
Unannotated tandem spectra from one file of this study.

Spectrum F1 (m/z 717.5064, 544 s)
355.2242 (185), 463.2817 (370), 717.4979 (999)

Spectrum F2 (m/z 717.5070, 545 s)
717.5070 (999)

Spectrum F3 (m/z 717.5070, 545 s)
355.2244 (256), 385.2714 (128), 463.2821 (432), 717.5048 (999)

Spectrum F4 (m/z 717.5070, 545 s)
325.2141 (298), 355.2246 (207), 385.2715 (105), 463.2822 (377), 717.5040 (999)

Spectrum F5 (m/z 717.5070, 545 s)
355.2243 (159), 463.2819 (342), 717.4988 (999)

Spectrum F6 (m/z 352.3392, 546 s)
59.0314 (184), 61.0106 (106), 73.0468 (159), 75.0261 (255), 77.0417 (199), 91.0574 (288), 93.0367 (377), 105.0731 (110), 329.3233 (999), 352.3393 (773)

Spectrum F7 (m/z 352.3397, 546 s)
59.0315 (166), 61.0107 (101), 73.0470 (180), 75.0262 (275), 77.0418 (201), 91.0575 (265), 93.0368 (392), 105.0732 (120), 329.3238 (999), 352.3398 (739)

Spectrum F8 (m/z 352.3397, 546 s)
59.0315 (155), 73.0469 (159), 75.0262 (247), 77.0418 (173), 91.0575 (283), 93.0368 (371), 105.0732 (114), 329.3236 (999), 352.3397 (787)

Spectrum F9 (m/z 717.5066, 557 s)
325.2139 (27), 355.2242 (268), 385.2713 (128), 463.2818 (464), 717.5029 (999)

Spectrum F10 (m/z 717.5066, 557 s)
325.2138 (748), 355.2242 (268), 385.2715 (151), 447.2864 (123), 463.2816 (363), 717.5101 (999)

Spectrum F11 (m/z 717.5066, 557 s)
325.2136 (155), 355.2246 (132), 463.2817 (390), 717.5116 (999)

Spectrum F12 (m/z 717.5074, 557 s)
717.5075 (999)

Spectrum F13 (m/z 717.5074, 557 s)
325.2142 (33), 355.2246 (256), 385.2716 (127), 463.2824 (454), 717.5029 (999)

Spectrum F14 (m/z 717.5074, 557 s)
325.2141 (549), 355.2245 (275), 385.2718 (185), 463.2822 (449), 717.5128 (999)

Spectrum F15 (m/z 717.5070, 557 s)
325.2139 (20), 355.2245 (286), 385.2715 (149), 463.2822 (469), 717.5033 (999)

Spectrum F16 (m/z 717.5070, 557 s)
325.2140 (999), 355.2248 (306), 385.2717 (187), 463.2821 (457)

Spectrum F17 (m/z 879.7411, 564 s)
879.7414 (999)

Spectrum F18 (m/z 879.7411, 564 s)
67.0543 (19), 69.0700 (26), 79.0542 (6), 81.0700 (25), 83.0856 (19), 93.0699 (10), 95.0856 (23), 97.1012 (13), 107.0855 (7), 109.1012 (11), 121.1013 (14), 135.1169 (10), 575.5044 (10), 597.4852 (35), 603.5355 (7), 625.5167 (24), 879.7418 (999)

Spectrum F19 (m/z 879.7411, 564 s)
67.0536 (21), 69.0692 (28), 79.0542 (7), 81.0699 (23), 83.0855 (19), 93.0699 (11), 95.0855 (26), 97.1012 (13), 107.0856 (7), 109.1012 (12), 121.1012 (15), 135.1169 (12), 575.5046 (10), 597.4849 (41), 603.5357 (6), 625.5162 (24), 879.7415 (999)

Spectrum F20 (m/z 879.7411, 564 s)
67.0543 (21), 69.0700 (29), 79.0543 (7), 81.0699 (27), 83.0855 (22), 93.0699 (11), 95.0856 (26), 97.1012 (14), 107.0855 (7), 109.1012 (11), 121.1012 (15), 135.1169 (12), 575.5039 (11), 597.4850 (40), 603.5355 (7), 625.5168 (24), 879.7415 (999)

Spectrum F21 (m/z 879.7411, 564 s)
67.0543 (18), 69.0700 (27), 79.0542 (6), 81.0699 (24), 83.0855 (19), 93.0699 (9), 95.0855 (23), 97.1012 (12), 107.0855 (7), 109.1012 (10), 121.1012 (13), 135.1169 (11), 575.5045 (10), 597.4853 (37), 603.5361 (6), 625.5171 (20), 879.7415 (999)

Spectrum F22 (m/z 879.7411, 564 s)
67.0544 (23), 69.0700 (36), 79.0543 (9), 81.0699 (31), 83.0855 (25), 93.0700 (12), 95.0856 (31), 97.1012 (15), 107.0855 (10), 109.1012 (13), 111.1168 (6), 121.1013 (16), 135.1169 (12), 575.5032 (12), 597.4852 (43), 603.5357 (7), 625.5167 (24), 879.7417 (999)

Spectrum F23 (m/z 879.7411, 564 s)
67.0543 (21), 69.0700 (32), 79.0543 (8), 81.0699 (29), 83.0855 (23), 93.0699 (11), 95.0855 (27), 97.1012 (14), 107.0854 (8), 109.1012 (12), 111.1169 (5), 121.1013 (17), 135.1169 (13), 575.5032 (11), 597.4847 (40), 603.5354 (7), 625.5166 (25), 879.7413 (999)

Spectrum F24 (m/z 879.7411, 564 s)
67.0543 (19), 69.0700 (27), 79.0542 (6), 81.0699 (23), 83.0855 (19), 93.0699 (9), 95.0856 (22), 97.1012 (13), 107.0856 (7), 109.1012 (11), 121.1012 (13), 135.1169 (10), 575.5034 (11), 597.4850 (36), 603.5356 (6), 625.5165 (23), 879.7416 (999)

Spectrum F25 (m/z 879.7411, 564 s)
67.0543 (16), 69.0699 (26), 79.0542 (6), 81.0699 (22), 83.0855 (20), 93.0699 (9), 95.0855 (23), 97.1011 (13), 107.0855 (7), 109.1012 (10), 121.1012 (13), 135.1168 (10), 575.5042 (10), 597.4847 (37), 603.5358 (6), 625.5163 (22), 879.7412 (999)

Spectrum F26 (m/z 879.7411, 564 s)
67.0543 (19), 69.0700 (25), 81.0699 (22), 83.0856 (19), 93.0700 (10), 95.0856 (22), 97.1013 (12), 109.1013 (10), 121.1012 (12), 135.1169 (9), 575.5043 (9), 597.4852 (37), 625.5169 (22), 879.7416 (999)

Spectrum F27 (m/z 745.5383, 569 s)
745.5383 (999)

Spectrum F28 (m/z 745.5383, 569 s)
325.2141 (184), 355.2245 (553), 413.3030 (298), 463.2822 (999), 489.3925 (46)

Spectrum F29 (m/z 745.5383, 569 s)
325.2141 (371), 355.2243 (513), 413.3027 (299), 463.2820 (999)

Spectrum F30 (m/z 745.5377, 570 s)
325.2138 (83), 355.2244 (221), 413.3029 (99), 463.2819 (430), 745.5266 (999)

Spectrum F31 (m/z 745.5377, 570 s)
325.2136 (494), 355.2243 (629), 413.3024 (385), 463.2818 (999)

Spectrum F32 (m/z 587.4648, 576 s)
587.3691 (712), 587.4648 (999)

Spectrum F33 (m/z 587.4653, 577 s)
587.3704 (999), 587.4662 (452)

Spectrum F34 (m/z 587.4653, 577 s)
587.3759 (69), 587.4656 (999)

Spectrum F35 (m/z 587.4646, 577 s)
587.3788 (48), 587.4647 (999)

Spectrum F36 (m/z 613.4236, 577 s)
587.4654 (119), 588.4689 (48), 589.4720 (10), 613.4237 (999)

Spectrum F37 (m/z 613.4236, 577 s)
613.4235 (999)

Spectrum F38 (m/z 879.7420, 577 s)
67.0544 (20), 69.0701 (29), 79.0543 (7), 81.0700 (27), 83.0856 (20), 93.0700 (12), 95.0857 (25), 97.1013 (14), 107.0856 (7), 109.1014 (11), 121.1014 (14), 135.1170 (11), 575.5049 (11), 597.4858 (38), 603.5362 (7), 625.5172 (24), 879.7427 (999)

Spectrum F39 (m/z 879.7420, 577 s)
67.0544 (21), 69.0701 (29), 79.0543 (8), 81.0700 (25), 83.0856 (21), 93.0701 (11), 95.0857 (24), 97.1013 (13), 107.0856 (7), 109.1014 (12), 121.1014 (15), 135.1170 (11), 575.5046 (11), 597.4858 (40), 603.5358 (7), 625.5176 (26), 879.7428 (999)

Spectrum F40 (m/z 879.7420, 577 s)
67.0544 (20), 69.0700 (28), 79.0544 (7), 81.0700 (25), 83.0856 (20), 93.0701 (10), 95.0857 (23), 97.1013 (14), 107.0857 (7), 109.1014 (12), 121.1014 (14), 135.1170 (10), 575.5049 (11), 597.4861 (41), 603.5351 (7), 625.5176 (23), 879.7428 (999)

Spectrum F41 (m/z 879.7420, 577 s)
67.0544 (24), 69.0700 (35), 79.0543 (8), 81.0700 (29), 83.0856 (25), 93.0700 (14), 95.0857 (30), 97.1013 (15), 107.0857 (10), 109.1014 (13), 111.1169 (6), 121.1013 (17), 135.1170 (14), 575.5047 (13), 597.4858 (45), 603.5339 (7), 625.5173 (26), 879.7422 (999)

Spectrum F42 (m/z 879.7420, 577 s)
67.0544 (23), 69.0701 (32), 79.0544 (8), 81.0700 (28), 83.0856 (24), 93.0701 (10), 95.0857 (28), 97.1013 (14), 107.0857 (7), 109.1014 (12), 121.1014 (15), 135.1171 (12), 575.5042 (12), 597.4861 (46), 603.5353 (8), 625.5172 (29), 879.7426 (999)

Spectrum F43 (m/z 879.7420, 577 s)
67.0544 (19), 69.0700 (27), 79.0543 (6), 81.0700 (23), 83.0856 (21), 93.0700 (11), 95.0856 (24), 97.1013 (13), 107.0856 (7), 109.1013 (10), 121.1013 (12), 135.1169 (10), 575.5045 (11), 597.4857 (38), 603.5353 (7), 625.5170 (24), 879.7424 (999)

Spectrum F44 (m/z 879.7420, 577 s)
67.0544 (16), 69.0700 (24), 79.0544 (6), 81.0700 (21), 83.0856 (16), 93.0700 (9), 95.0857 (20), 97.1013 (11), 107.0857 (6), 109.1013 (9), 121.1014 (11), 135.1171 (9), 575.5048 (10), 597.4858 (34), 603.5367 (6), 625.5175 (22), 879.7427 (999)

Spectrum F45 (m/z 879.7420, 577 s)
67.0544 (21), 69.0701 (30), 79.0543 (7), 81.0701 (26), 83.0857 (21), 93.0701 (11), 95.0857 (26), 97.1013 (14), 107.0857 (8), 109.1013 (13), 121.1014 (16), 135.1171 (12), 575.5046 (14), 597.4856 (45), 603.5351 (7), 625.5176 (26), 879.7427 (999)

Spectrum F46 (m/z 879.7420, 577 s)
67.0544 (19), 69.0700 (26), 79.0543 (6), 81.0700 (23), 83.0857 (18), 93.0701 (10), 95.0857 (23), 97.1013 (12), 107.0857 (7), 109.1014 (10), 121.1014 (12), 135.1170 (10), 575.5049 (11), 597.4862 (40), 603.5353 (7), 625.5176 (25), 879.7426 (999)

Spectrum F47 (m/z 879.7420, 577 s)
67.0544 (16), 69.0700 (22), 81.0701 (21), 83.0856 (18), 95.0857 (20), 97.1013 (11), 121.1014 (11), 575.5049 (12), 597.4860 (34), 625.5172 (20), 879.7426 (999)

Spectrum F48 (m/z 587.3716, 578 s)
587.3717 (999)

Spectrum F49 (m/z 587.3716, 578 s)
311.2580 (23), 587.3707 (999)

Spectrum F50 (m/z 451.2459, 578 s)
383.1833 (999), 384.1866 (223), 451.2459 (965)

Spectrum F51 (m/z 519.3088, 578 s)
519.3088 (999)

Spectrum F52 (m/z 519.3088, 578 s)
519.3091 (999)

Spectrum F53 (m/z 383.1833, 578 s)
383.1837 (999)

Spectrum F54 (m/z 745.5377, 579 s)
325.2138 (235), 355.2242 (324), 413.3025 (183), 463.2819 (487), 745.5266 (999)

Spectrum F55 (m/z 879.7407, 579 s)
67.0543 (19), 69.0700 (27), 81.0699 (25), 83.0855 (21), 93.0699 (11), 95.0856 (24), 97.1012 (13), 109.1012 (11), 121.1013 (14), 135.1169 (10), 575.5037 (12), 597.4849 (39), 625.5165 (25), 879.7415 (999)

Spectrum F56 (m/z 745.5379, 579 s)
745.5379 (999)

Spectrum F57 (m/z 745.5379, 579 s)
325.2139 (260), 355.2244 (263), 413.3028 (126), 463.2821 (484), 489.3922 (33), 745.5356 (999)

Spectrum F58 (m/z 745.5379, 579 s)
325.2140 (813), 355.2245 (733), 413.3029 (454), 463.2821 (999)

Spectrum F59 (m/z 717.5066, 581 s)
355.2242 (436), 385.2713 (79), 463.2818 (999)

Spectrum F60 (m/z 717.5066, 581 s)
355.2244 (348), 385.2715 (218), 463.2817 (457), 717.5096 (999)

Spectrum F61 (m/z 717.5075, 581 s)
355.2246 (171), 385.2714 (37), 463.2824 (445), 717.5112 (999)

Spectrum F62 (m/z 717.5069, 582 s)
717.5069 (999)

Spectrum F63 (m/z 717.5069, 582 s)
355.2245 (182), 385.2714 (38), 463.2820 (460), 717.4966 (999)

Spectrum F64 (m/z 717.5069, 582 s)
325.2137 (191), 355.2245 (350), 385.2715 (245), 463.2815 (486), 717.5085 (999)

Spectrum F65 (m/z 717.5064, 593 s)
717.5067 (999)

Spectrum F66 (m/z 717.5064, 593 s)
325.2137 (187), 355.2242 (323), 385.2712 (180), 463.2817 (555), 717.5023 (999)

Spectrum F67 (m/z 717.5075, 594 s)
325.2141 (726), 355.2247 (424), 385.2715 (122), 463.2823 (999)

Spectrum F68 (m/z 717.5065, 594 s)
325.2138 (150), 355.2242 (273), 385.2713 (121), 463.2819 (512), 717.5029 (999)

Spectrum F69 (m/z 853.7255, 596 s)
67.0543 (21), 69.0700 (27), 71.0856 (16), 81.0699 (28), 83.0855 (21), 85.1012 (10), 93.0699 (10), 95.0855 (30), 97.1012 (13), 107.0855 (6), 109.1012 (13), 121.1012 (13), 135.1168 (11), 571.4697 (14), 577.5176 (7), 597.4849 (20), 599.5005 (23), 853.7258 (999)

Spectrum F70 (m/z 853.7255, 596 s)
67.0543 (26), 69.0699 (34), 71.0856 (19), 81.0699 (35), 83.0855 (26), 85.1012 (12), 93.0699 (11), 95.0855 (36), 97.1012 (15), 107.0855 (8), 109.1012 (17), 121.1011 (17), 135.1169 (12), 571.4691 (15), 577.5180 (8), 597.4847 (22), 599.5005 (26), 853.7255 (999)

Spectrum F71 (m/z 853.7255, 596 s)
67.0544 (24), 69.0700 (33), 71.0856 (18), 79.0543 (8), 81.0699 (33), 83.0855 (24), 85.1012 (11), 93.0699 (11), 95.0856 (35), 97.1012 (17), 109.1012 (15), 121.1012 (15), 135.1169 (11), 571.4697 (15), 577.5191 (8), 597.4850 (20), 599.5011 (27), 853.7260 (999)

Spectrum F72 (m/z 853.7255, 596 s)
67.0543 (22), 69.0699 (29), 71.0856 (16), 81.0699 (29), 83.0855 (23), 85.1012 (10), 93.0699 (10), 95.0855 (30), 97.1012 (14), 107.0854 (7), 109.1012 (14), 121.1012 (14), 135.1168 (11), 571.4691 (14), 577.5187 (9), 597.4849 (20), 599.5005 (26), 853.7258 (999)

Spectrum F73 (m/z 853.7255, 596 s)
67.0544 (26), 69.0700 (33), 71.0856 (19), 81.0699 (33), 83.0855 (25), 85.1012 (12), 93.0699 (11), 95.0856 (37), 97.1012 (16), 107.0855 (7), 109.1012 (16), 121.1012 (15), 135.1169 (12), 571.4698 (17), 577.5180 (8), 597.4852 (24), 599.5006 (27), 853.7261 (999)

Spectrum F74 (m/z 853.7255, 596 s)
67.0543 (22), 69.0700 (28), 71.0856 (15), 81.0699 (28), 83.0855 (21), 85.1012 (10), 93.0699 (9), 95.0855 (31), 97.1012 (13), 107.0855 (7), 109.1012 (14), 121.1011 (13), 135.1168 (11), 571.4695 (15), 577.5181 (7), 597.4847 (22), 599.5004 (25), 853.7258 (999)
